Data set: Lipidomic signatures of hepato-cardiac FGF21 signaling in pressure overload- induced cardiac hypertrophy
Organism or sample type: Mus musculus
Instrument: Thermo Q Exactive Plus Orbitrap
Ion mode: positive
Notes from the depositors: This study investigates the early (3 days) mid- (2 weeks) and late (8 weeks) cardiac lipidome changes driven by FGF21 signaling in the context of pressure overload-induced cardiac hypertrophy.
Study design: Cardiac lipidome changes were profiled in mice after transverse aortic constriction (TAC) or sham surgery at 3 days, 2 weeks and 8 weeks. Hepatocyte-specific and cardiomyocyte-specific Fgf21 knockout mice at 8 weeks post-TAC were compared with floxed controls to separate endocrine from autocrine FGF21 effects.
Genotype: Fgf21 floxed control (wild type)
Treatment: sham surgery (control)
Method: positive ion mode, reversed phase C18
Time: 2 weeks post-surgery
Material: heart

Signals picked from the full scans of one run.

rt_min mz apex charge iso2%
5.82 664.5269 1.4e5 - -
5.82 752.5591 1.3e5 - -
5.82 228.1953 1.1e5 - -
5.82 852.6359 8.4e4 - -
5.82 432.2796 8.3e4 - -
5.82 878.6268 7.9e4 - -
5.84 840.5495 4.8e5 1 16
5.84 573.8999 1.3e5 - -
5.84 825.5826 1.2e5 - -
5.84 345.6033 1.2e5 - -
5.86 517.9019 9.5e5 2 -
5.86 1034.7965 3.9e5 1 26
5.86 846.5986 3.0e5 1 -
5.88 866.5895 2.1e5 1 -
5.88 195.1224 1.8e5 - -
5.89 613.5186 6.2e5 1 9
5.89 890.5746 3.8e5 1 15
5.89 872.6271 1.3e5 1 -
5.89 822.5831 9.9e4 - -
5.89 887.5621 7.4e4 - -
5.91 525.0451 6.5e5 3 -
5.91 718.5381 5.0e5 1 -
5.91 627.5344 2.0e5 1 -
5.91 873.5466 1.8e5 1 -
5.91 394.2862 1.7e5 - -
5.91 837.5597 1.3e5 - -
5.91 772.4890 1.1e5 - -
5.91 660.4889 8.2e4 - -
5.92 184.0730 1.5e6 - -
5.92 787.0626 5.2e5 2 -
5.92 394.0353 2.5e5 2 -
5.92 904.5908 1.4e5 1 -
5.92 766.0549 8.9e4 - -
5.94 760.5851 2.9e5 1 -
5.94 826.6070 2.8e5 - -
5.94 810.5254 2.6e5 1 -
5.94 760.5646 2.2e5 1 -
5.94 771.5631 1.6e5 - -
5.94 805.0496 1.1e5 - -
5.94 941.5439 1.0e5 - -
5.94 899.6463 9.0e4 1 -
5.94 774.5392 7.7e4 - -
5.95 790.5566 2.9e5 1 -
5.95 842.6278 2.4e5 1 -
5.95 836.5568 1.9e5 - -
5.95 195.7660 1.8e5 - -
5.95 1201.8072 1.7e5 2 -
5.95 852.6102 1.6e5 1 -
5.95 1195.3309 1.1e5 2 -
5.95 458.4710 1.0e5 - -
5.95 1004.7593 9.3e4 1 -
5.95 783.2780 8.0e4 - -
5.95 195.7634 7.8e4 - -
5.97 820.5237 4.4e5 1 -
5.97 742.5747 2.7e5 1 -
5.97 838.5365 2.4e5 1 -
5.97 811.0290 1.2e5 1 -
5.97 152.0703 1.2e5 - -
5.97 801.5396 1.0e5 2 -
5.97 884.4941 9.1e4 - -
5.97 639.5349 8.7e4 - -
5.98 714.5068 8.8e5 1 11
5.98 426.3204 2.7e5 2 -
5.98 885.4931 1.5e5 1 -
5.98 827.6108 1.4e5 - -
5.98 222.1120 1.1e5 - -
5.98 866.5215 8.2e4 - -
6.00 840.6211 1.6e6 1 -
6.00 851.6332 3.7e5 1 -
6.00 845.5863 2.8e5 - -
6.00 915.6771 1.3e5 1 -
6.00 872.5385 1.1e5 - -
6.00 1024.6766 8.7e4 - -
6.02 848.5768 1.1e5 - -
6.02 889.5291 1.1e5 1 -
6.02 850.5934 1.0e5 - -
6.02 346.2215 1.0e5 - -
6.02 554.4771 9.2e4 - -
6.03 746.5123 1.4e6 - -
6.05 388.2531 1.4e5 - -
6.06 788.5574 1.6e6 1 -
6.06 751.5833 1.5e6 1 13
6.06 376.2943 7.4e5 2 -
6.06 171.1488 6.0e5 - -
6.06 186.0578 5.4e5 - -
6.06 194.1172 3.8e5 - -
6.06 225.1309 2.1e5 - -
6.06 158.1537 1.4e5 - -
6.06 836.6150 1.1e5 1 -
6.06 745.5851 1.0e5 - -
6.06 768.4953 8.2e4 - -
6.07 786.5035 5.0e5 1 -
6.07 836.5191 2.8e5 1 -
6.07 908.6156 1.5e5 1 -
6.07 195.1223 1.5e5 - -
6.07 366.2477 8.5e4 - -
6.10 760.4897 1.2e5 1 -
6.10 364.2321 1.0e5 - -
6.10 474.2839 9.4e4 - -
6.12 171.1852 9.8e5 - -
6.12 353.2916 4.4e5 2 -
6.12 777.6120 1.7e5 - -
6.12 707.5846 1.5e5 - -
6.12 390.2477 7.9e4 - -
6.14 798.5041 1.9e5 1 -
6.14 399.2497 1.3e5 - -
6.14 348.2372 8.3e4 - -
6.14 334.2214 7.6e4 - -
6.16 589.5183 3.5e5 - -
6.16 882.5791 3.2e5 - -
6.16 877.6414 2.3e5 1 -
6.16 838.5711 1.1e5 - -
6.16 866.5723 1.1e5 1 -
6.16 360.2372 9.8e4 - -
6.16 388.2685 8.3e4 - -
6.16 889.6234 7.7e4 - -
6.18 740.5593 1.2e6 1 -
6.18 601.5185 1.1e6 1 -
6.18 812.5188 6.9e5 1 -
6.18 563.5028 3.7e5 - -
6.18 695.4847 2.9e5 1 -
6.18 865.6038 2.6e5 - -
6.18 339.2885 1.6e5 - -
6.18 371.3146 1.6e5 - -
6.18 722.5117 1.6e5 - -
6.18 184.1805 1.3e5 - -
6.18 715.5457 1.3e5 - -
6.18 229.2269 1.2e5 - -
6.18 318.1903 1.2e5 - -
6.18 460.2680 1.1e5 - -
6.18 734.5688 1.0e5 - -
6.18 230.2473 9.8e4 - -
6.18 332.2060 9.5e4 - -
6.18 320.2060 8.2e4 - -
6.18 344.2422 7.7e4 - -
6.18 372.2736 7.6e4 - -
6.22 746.5123 1.9e6 - -
6.22 766.5745 1.9e6 1 -
6.22 385.2727 1.8e6 - -
6.22 584.2976 1.6e6 - -
6.22 566.2871 9.6e5 - -
6.22 762.5063 5.8e5 1 -
6.22 513.8420 4.3e5 - -
6.25 820.5815 1.5e6 1 -
6.25 164.1431 5.0e5 - -
6.31 201.7632 1.6e6 - -
6.31 188.1079 2.4e5 - -
6.32 911.5593 1.1e6 - -
6.32 805.5750 1.0e6 - -
6.32 226.1194 5.0e5 - -
6.32 201.5145 4.4e5 - -
6.35 805.8157 1.1e6 - -
6.35 716.5583 1.1e6 - -
6.35 806.8204 9.3e5 - -
6.35 560.9014 5.9e5 - -
6.35 202.0165 5.5e5 - -
6.38 764.5568 1.5e6 1 -
6.38 756.5543 1.3e6 - -
6.38 520.5081 2.6e5 - -
6.42 807.3153 7.8e5 - -
6.42 584.2975 3.8e5 - -
6.45 566.2867 2.8e5 - -
6.48 829.5537 1.7e6 - -
6.48 831.5731 1.5e6 - -
6.48 810.5605 5.0e5 - -
6.48 718.5374 4.9e5 - -
6.51 780.5539 8.3e5 1 -
6.51 709.5445 3.7e5 - -
6.51 637.9803 2.8e5 - -
6.51 279.1584 2.0e5 - -
6.51 195.1223 1.9e5 - -
6.51 658.5401 1.9e5 - -
6.51 204.9802 1.5e5 - -
6.51 153.1383 1.3e5 - -
6.51 388.2533 1.3e5 - -
6.53 746.5123 2.1e6 1 12
6.53 854.5636 1.6e6 1 19
6.53 577.5181 5.5e5 1 -
6.53 204.8546 4.3e5 - -
6.53 814.5360 3.1e5 1 -
6.53 828.5296 2.9e5 - -
6.53 204.8522 2.5e5 - -
6.53 204.9771 2.5e5 - -
6.53 204.9827 2.2e5 - -
6.53 776.5240 2.0e5 - -
6.53 690.5434 2.0e5 - -
6.53 208.2705 1.8e5 - -
6.53 204.9746 1.4e5 - -
6.53 528.4103 1.3e5 - -
6.53 362.3683 1.2e5 - -
6.53 482.4044 1.2e5 - -
6.53 208.2682 1.1e5 - -
6.53 179.1063 1.0e5 - -
6.55 829.5346 2.6e5 - -
6.55 796.5784 2.2e5 - -
6.55 811.5873 2.1e5 - -
6.55 773.5791 2.0e5 - -
6.55 424.4867 1.9e5 - -
6.55 870.5399 1.8e5 - -
6.55 821.5915 1.7e5 - -
